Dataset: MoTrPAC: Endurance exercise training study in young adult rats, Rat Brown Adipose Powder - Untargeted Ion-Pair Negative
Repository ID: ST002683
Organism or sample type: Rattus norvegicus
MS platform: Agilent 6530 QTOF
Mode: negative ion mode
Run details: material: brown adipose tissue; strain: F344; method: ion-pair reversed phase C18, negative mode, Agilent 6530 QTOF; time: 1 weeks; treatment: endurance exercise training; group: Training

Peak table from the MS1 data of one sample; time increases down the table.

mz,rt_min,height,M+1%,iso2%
399.322,11.48,7.0e3,28,-
402.297,11.48,5.9e3,18,-
339.303,11.48,3.2e3,24,-
852.095,11.49,5.4e3,35,-
937.058,11.49,4.3e3,43,20
432.181,11.49,4.2e3,-,-
915.075,11.49,4.1e3,29,-
1022.037,11.51,3.0e3,34,19
1107.013,11.51,2.3e3,33,27
366.265,11.53,9.7e3,24,-
838.195,11.53,2.1e3,41,-
1055.348,11.53,2.1e3,42,-
369.241,11.54,2.2e3,27,-
753.219,11.54,2.1e3,-,-
974.840,11.54,1.9e3,-,-
818.012,11.59,5.5e3,33,-
866.158,11.59,3.3e3,39,23
818.515,11.61,2.6e3,69,-
1122.188,11.66,9.1e3,44,26
1144.169,11.66,4.8e3,42,32
560.591,11.66,2.4e3,43,-
343.260,11.66,2.1e3,-,-
477.184,11.68,7.9e3,21,-
168.990,11.69,6.3e3,-,-
784.150,11.73,4.4e3,37,-
357.312,11.73,2.6e3,34,-
485.335,11.81,2.7e3,36,-
62.988,11.83,3.0e3,-,-
259.002,11.83,2.2e3,-,-
339.302,11.84,9.2e3,26,-
725.118,11.84,5.3e3,58,-
822.133,11.84,2.3e3,-,-
244.986,11.91,6.0e3,-,-
180.990,11.91,2.2e3,-,-
1081.722,11.93,2.8e3,-,-
343.261,11.96,4.1e3,24,-
276.992,11.96,2.1e3,-,-
826.786,11.99,4.9e3,-,-
996.742,11.99,3.3e3,-,-
509.190,11.99,2.3e3,-,-
741.809,12.01,6.0e3,-,-
357.312,12.01,3.4e3,25,-
656.832,12.04,6.4e3,-,-
911.765,12.04,4.6e3,-,-
1166.701,12.08,2.7e3,-,-
643.878,12.09,2.2e3,-,-
432.271,12.11,6.5e3,31,-
141.017,12.11,3.5e3,-,-
990.725,12.11,3.1e3,-,-
387.024,12.11,2.3e3,-,-
390.001,12.11,2.3e3,-,-
463.017,12.13,3.6e3,-,-
820.770,12.13,3.5e3,-,-
905.746,12.13,3.4e3,-,-
143.992,12.13,3.3e3,-,-
299.007,12.14,5.0e3,-,-
301.980,12.14,3.1e3,-,-
984.707,12.14,2.4e3,-,-
219.978,12.16,6.1e3,-,-
381.012,12.16,4.8e3,-,-
383.984,12.16,3.3e3,-,-
374.994,12.16,3.3e3,-,-
465.987,12.16,3.1e3,-,-
457.000,12.16,2.3e3,-,-
729.774,12.16,2.3e3,-,-
858.130,12.18,3.2e3,34,-
814.752,12.18,2.8e3,-,-
474.843,12.18,2.0e3,-,-
480.860,12.19,3.7e3,-,-
395.882,12.21,6.6e3,-,-
222.952,12.21,4.2e3,-,-
644.797,12.21,2.6e3,-,-
559.820,12.21,2.5e3,-,-
423.006,12.21,2.4e3,-,-
310.905,12.23,4.9e3,-,-
650.815,12.23,4.9e3,-,-
735.792,12.23,3.8e3,-,-
565.837,12.24,5.1e3,-,-
505.992,12.24,2.0e3,-,-
389.241,12.26,4.8e3,-,-
119.035,12.28,2.0e3,-,-
430.329,12.31,3.7e3,32,-
276.993,12.31,2.2e3,-,-
644.091,12.33,2.6e3,-,-
386.230,12.33,2.4e3,36,-
210.150,12.36,4.7e3,-,-
408.057,12.36,2.8e3,-,-
1075.702,12.36,2.6e3,-,-
1160.678,12.36,2.4e3,-,-
343.260,12.38,2.2e3,-,-
513.238,12.39,2.2e3,-,-
249.033,12.41,7.8e3,24,-
1003.087,12.46,2.0e3,-,-
850.164,12.48,6.6e3,33,21
924.126,12.48,4.1e3,33,-
1094.082,12.48,2.7e3,31,-
748.154,12.48,2.5e3,23,-
872.147,12.48,2.5e3,-,-
839.147,12.48,2.3e3,-,-
918.110,12.48,2.1e3,-,-
